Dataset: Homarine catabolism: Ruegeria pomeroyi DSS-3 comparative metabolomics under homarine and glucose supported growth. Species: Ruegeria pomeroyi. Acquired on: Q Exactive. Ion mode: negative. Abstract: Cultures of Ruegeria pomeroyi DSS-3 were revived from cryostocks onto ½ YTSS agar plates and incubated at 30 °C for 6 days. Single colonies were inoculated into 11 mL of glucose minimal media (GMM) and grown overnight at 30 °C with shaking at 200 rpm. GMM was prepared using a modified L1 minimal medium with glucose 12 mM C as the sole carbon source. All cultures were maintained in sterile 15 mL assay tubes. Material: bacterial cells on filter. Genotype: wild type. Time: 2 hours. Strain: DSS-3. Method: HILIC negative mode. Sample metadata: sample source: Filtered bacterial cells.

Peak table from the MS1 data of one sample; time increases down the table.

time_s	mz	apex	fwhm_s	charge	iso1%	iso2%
1459	115.0218	6.6e4	16	-	-	-
1460	96.0554	2.2e5	60	-	-	-
1460	121.0284	1.2e5	7	-	-	-
1460	203.0933	9.0e4	10	-	-	-
1460	197.0564	8.8e4	15	-	-	-
1460	140.9645	6.6e4	15	-	-	-
1460	73.0395	6.3e4	7	-	-	-
1461	210.0516	1.3e5	22	-	-	-
1461	119.0432	8.2e4	10	-	-	-
1461	234.0628	8.0e4	17	-	-	-
1461	241.0841	7.6e4	10	-	-	-
1461	162.0411	7.5e4	23	-	-	-
1461	140.0091	7.1e4	19	-	-	-
1461	129.0657	6.4e4	13	-	-	-
1462	163.0697	6.9e4	6	-	-	-
1462	78.9177	5.6e4	5	-	-	-
1463	266.0896	6.2e4	7	-	-	-
1464	251.0784	9.0e4	29	-	-	-
1464	63.9994	7.0e4	7	-	-	-
1465	114.0549	5.4e4	7	-	-	-
1465	123.9537	5.3e4	10	-	-	-
1466	158.0458	1.2e5	6	-	-	-
1466	121.0283	1.2e5	11	-	-	-
1466	107.0602	7.8e4	9	-	-	-
1466	166.0534	7.7e4	33	-	-	-
1467	164.0650	8.2e4	22	-	-	-
1467	67.0006	6.9e4	9	-	-	-
1467	242.0681	5.6e4	8	-	-	-
1467	136.9981	5.2e4	6	-	-	-
1468	220.0723	7.3e4	16	-	-	-
1468	201.0411	6.1e4	11	-	-	-
1469	75.0268	9.6e4	15	-	-	-
1469	125.0538	8.4e4	25	-	-	-
1469	103.0388	8.1e4	24	-	-	-
1469	250.0945	7.5e4	8	-	-	-
1469	171.1382	6.9e4	9	-	-	-
1469	61.0368	6.5e4	8	-	-	-
1469	250.9477	6.2e4	7	-	-	-
1469	274.0944	4.9e4	8	-	-	-
1470	140.0536	7.8e4	17	-	-	-
1470	265.0580	5.4e4	9	-	-	-
1471	151.0252	1.3e5	35	-	-	-
1471	106.0160	1.2e5	9	-	-	-
1471	167.0647	1.0e5	31	-	-	-
1471	224.0674	8.9e4	33	-	-	-
1471	103.0289	8.2e4	20	-	-	-
1471	239.0784	7.7e4	22	-	-	-
1472	61.0166	2.4e5	6	-	-	-
1472	155.0565	1.0e5	9	-	-	-
1472	179.0646	7.7e4	18	-	-	-
1472	151.0378	7.1e4	29	-	-	-
1472	124.0266	6.8e4	17	-	-	-
1472	290.0896	6.2e4	6	-	-	-
1472	123.0664	5.4e4	12	-	-	-
1473	128.0454	2.2e5	66	-	-	-
1473	222.0630	1.1e5	14	-	-	-
1473	226.8011	9.4e4	9	-	-	-
1473	216.0522	7.5e4	11	-	-	-
1473	121.0144	6.3e4	9	-	-	-
1473	241.0840	5.4e4	9	-	-	-
1474	246.0631	7.4e4	13	-	-	-
1474	231.0883	6.8e4	19	-	-	-
1475	161.0824	9.2e4	23	-	-	-
1475	249.0628	8.0e4	22	-	-	-
1475	140.0091	7.1e4	15	-	-	-
1476	69.0163	3.4e5	54	-	-	-
1476	123.0300	2.2e5	16	-	-	-
1476	80.0129	1.3e5	9	-	-	-
1476	116.9274	8.3e4	9	-	-	-
1476	267.0734	7.1e4	6	-	-	-
1476	172.0354	6.6e4	14	-	-	-
1476	121.0283	1.2e5	9	-	-	-
1477	99.0439	7.8e4	10	-	-	-
1478	167.0454	3.5e5	77	-	-	-
1478	130.0499	1.1e5	35	-	-	-
1478	141.0005	9.6e4	43	-	-	-
1478	294.0844	7.7e4	20	-	-	-
1478	131.0087	7.0e4	9	-	-	-
1478	202.0614	6.5e4	8	-	-	-
1479	198.0514	1.7e5	42	-	-	-
1479	126.0662	1.2e5	21	-	-	-
1479	68.9969	1.1e5	19	-	-	-
1479	118.0498	4.9e4	9	-	-	-
1480	164.0568	9.8e4	25	-	-	-
1480	247.0836	6.3e4	5	-	-	-
1481	328.9250	5.4e4	6	-	-	-
1482	213.0732	9.6e4	7	-	-	-
1483	221.0675	2.5e5	41	-	-	-
1483	121.9985	8.6e4	11	-	-	-
1483	162.0492	5.9e4	10	-	-	-
1483	250.0942	5.6e4	7	-	-	-
1484	103.0389	8.9e4	17	-	-	-
1484	115.0219	7.7e4	11	-	-	-
1484	79.0164	6.2e4	17	-	-	-
1485	146.0543	9.7e4	9	-	-	-
1485	85.9983	8.7e4	27	-	-	-
1485	126.0549	8.6e4	11	-	-	-
1485	152.0820	8.0e4	8	-	-	-
1485	76.0109	4.7e4	7	-	-	-
1487	178.0727	1.1e5	28	-	-	-
1487	151.0696	7.4e4	23	-	-	-
1487	74.0190	6.9e4	6	-	-	-
1488	245.0791	6.2e4	17	-	-	-
1489	102.0548	1.7e5	84	-	-	-
1489	171.1382	9.2e4	9	-	-	-
1489	230.1044	7.9e4	5	-	-	-
1490	147.0302	3.3e5	79	-	-	-
1490	171.0403	3.0e5	9	-	-	-
1490	79.0289	3.0e5	35	-	-	-
1490	203.0568	2.9e5	80	-	-	-
1490	167.0565	2.5e5	27	-	-	-
1490	123.0300	2.3e5	12	-	-	-
1490	131.0452	2.2e5	6	-	-	-
1490	94.0398	2.2e5	25	-	-	-
1490	181.0723	2.1e5	66	-	-	-
1490	153.0408	2.1e5	8	-	-	-
1490	89.0232	1.9e5	65	-	-	-
1490	80.0129	1.9e5	17	-	-	-
1490	80.0003	1.8e5	8	-	-	-
1490	140.0343	1.8e5	33	-	-	-
1490	156.0293	1.7e5	10	-	-	-
1490	159.0402	1.6e5	41	-	-	-
1490	183.0516	1.5e5	10	-	-	-
1490	223.0833	1.4e5	23	-	-	-
1490	96.0442	1.4e5	26	-	-	-
1490	88.0391	1.2e5	74	-	-	-
1490	197.0563	1.1e5	22	-	-	-
1490	64.0180	1.1e5	32	-	-	-
1490	276.0737	1.0e5	7	-	-	-
1490	237.0992	9.6e4	8	-	-	-
1490	201.0412	8.2e4	9	-	-	-
1490	231.0883	8.1e4	9	-	-	-
1490	211.0469	7.0e4	6	-	-	-
1490	100.0140	5.9e4	8	-	-	-
1491	180.0407	3.6e5	75	-	-	-
1491	100.9980	3.6e5	6	-	-	-
1491	165.0409	3.6e5	47	-	-	-
1491	177.0410	3.5e5	47	-	-	-
1491	96.0191	3.0e5	52	-	-	-
1491	96.0317	2.4e5	25	-	-	-
1491	138.0186	2.3e5	83	-	-	-
1491	117.0197	2.3e5	9	-	-	-
1491	183.0404	2.2e5	13	-	-	-
1491	218.0679	2.1e5	31	-	-	-
1491	153.0660	1.8e5	11	-	-	-
1491	174.0410	1.5e5	15	-	-	-
1491	143.0352	9.9e4	21	-	-	-
1491	283.0684	9.8e4	10	-	-	-
1491	253.0939	9.4e4	20	-	-	-
1491	211.0831	9.2e4	20	-	-	-
1491	162.0776	8.5e4	5	-	-	-
1491	210.0879	7.2e4	15	-	-	-
1491	220.0724	6.1e4	5	-	-	-
1491	170.0563	3.3e5	44	-	-	-
1491	115.0501	2.7e5	68	-	-	-
1491	207.0518	2.0e5	24	-	-	-
1491	165.0297	2.0e5	67	-	-	-
1491	64.0054	1.1e5	35	-	-	-
1491	239.0783	1.0e5	9	-	-	-
1491	124.0266	9.6e4	22	-	-	-
1491	114.0549	7.3e4	8	-	-	-
1491	252.0736	6.8e4	8	-	-	-
1491	123.9503	6.0e4	8	-	-	-
1493	104.0242	3.3e5	78	-	-	-
1493	132.0192	2.6e5	79	-	-	-
1493	192.0408	1.8e5	30	-	-	-
1493	114.0297	1.4e5	18	-	-	-
1493	152.0343	1.2e5	84	-	-	-
1493	66.0336	1.1e5	15	-	-	-
1493	68.9969	1.0e5	6	-	-	-
1493	139.0333	9.1e4	6	-	-	-
1493	61.0169	9.1e4	8	-	-	-
1493	141.0406	6.4e4	7	-	-	-
1494	73.0283	2.2e5	62	-	-	-
1494	172.9695	1.1e5	22	-	-	-
1496	117.0180	2.7e5	47	-	-	-
1496	246.0994	1.0e5	16	-	-	-
